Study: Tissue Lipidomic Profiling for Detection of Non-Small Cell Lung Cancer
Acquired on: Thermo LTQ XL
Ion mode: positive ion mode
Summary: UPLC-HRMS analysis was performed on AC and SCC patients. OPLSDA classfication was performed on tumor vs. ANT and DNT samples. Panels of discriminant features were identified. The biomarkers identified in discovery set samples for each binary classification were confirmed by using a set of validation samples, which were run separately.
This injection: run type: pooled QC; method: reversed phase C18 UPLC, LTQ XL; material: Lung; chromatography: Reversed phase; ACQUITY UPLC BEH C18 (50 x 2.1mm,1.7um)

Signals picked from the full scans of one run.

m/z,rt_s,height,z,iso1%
676.488,221,1.1e4,-,-
268.094,221,5.0e3,-,-
831.212,221,3.7e3,-,-
548.406,230,9.6e3,-,-
429.413,230,8.6e3,-,-
280.162,230,5.4e3,-,-
292.284,230,4.0e3,-,-
385.340,230,3.9e3,-,-
875.906,230,3.0e3,-,-
189.372,230,2.0e3,-,-
184.169,239,1.5e4,-,-
437.344,239,6.3e3,-,-
846.220,239,4.8e3,-,-
684.201,239,3.4e3,-,-
380.336,239,2.9e3,-,-
471.414,239,2.8e3,-,-
312.362,239,2.7e3,-,-
752.519,248,1.4e4,-,-
125.107,248,9.4e3,-,-
326.377,248,4.1e3,-,-
578.319,248,3.6e3,-,-
460.353,248,3.5e3,-,-
526.895,248,3.0e3,-,-
802.593,256,1.0e4,-,-
429.418,256,6.4e3,-,-
816.539,256,5.5e3,-,-
284.331,256,4.9e3,-,-
429.387,256,4.4e3,-,-
860.562,256,4.4e3,3,100
678.788,256,4.2e3,-,-
831.879,256,2.9e3,-,-
180.080,256,2.7e3,-,-
601.502,256,2.6e3,-,-
442.398,256,2.5e3,-,-
285.121,256,2.3e3,-,-
424.362,256,2.1e3,-,-
800.577,265,1.1e4,1,50
427.388,265,8.6e3,-,-
919.599,265,5.8e3,-,-
824.576,265,5.2e3,-,-
816.871,265,3.9e3,-,-
359.370,265,3.5e3,-,-
801.861,265,3.4e3,-,-
919.934,265,2.6e3,-,-
443.419,274,7.1e3,-,-
195.122,274,6.5e3,-,-
485.465,274,6.5e3,-,-
384.362,274,5.8e3,-,-
434.322,274,3.6e3,-,-
457.399,274,3.2e3,-,-
428.383,274,2.7e3,-,-
443.394,283,1.3e4,-,-
831.545,283,6.8e3,-,-
384.321,283,4.3e3,-,-
415.388,283,4.1e3,-,-
200.034,292,8.5e3,-,-
658.523,292,7.0e3,-,-
337.329,292,3.3e3,-,-
119.089,292,3.1e3,-,-
786.525,300,1.4e4,1,64
798.561,300,1.4e4,-,-
830.535,300,6.9e3,-,-
921.957,300,3.8e3,-,-
189.339,300,2.5e3,-,-
572.440,308,6.9e3,-,-
789.665,308,5.9e3,-,-
772.545,308,5.8e3,-,-
488.392,317,1.3e4,1,37
189.097,325,1.3e4,-,-
223.148,325,1.3e4,-,-
1230.412,325,1.2e4,-,-
251.143,325,1.2e4,-,-
429.390,325,1.1e4,-,-
171.067,325,1.0e4,-,-
283.018,325,9.9e3,-,-
356.315,325,9.6e3,-,-
524.653,325,9.5e3,-,-
429.395,325,9.2e3,-,-
213.018,325,7.3e3,-,-
244.190,331,1.2e4,-,-
652.550,331,1.1e4,-,-
144.080,331,8.7e3,-,-
826.592,331,6.2e3,-,-
172.152,331,5.4e3,-,-
194.060,331,5.0e3,-,-
118.122,338,6.3e3,-,-
613.503,338,5.1e3,-,-
360.361,338,5.0e3,-,-
172.063,346,7.1e3,-,-
198.074,346,7.0e3,-,-
660.638,346,6.4e3,-,-
757.607,362,1.2e4,-,-
428.335,362,9.6e3,-,-
171.991,362,6.5e3,-,-
800.141,369,1.2e4,-,-
189.374,396,1.3e4,-,-
189.326,396,1.2e4,-,-
200.043,418,1.4e4,-,-
189.316,418,1.2e4,-,-
116.070,440,7.0e3,-,-
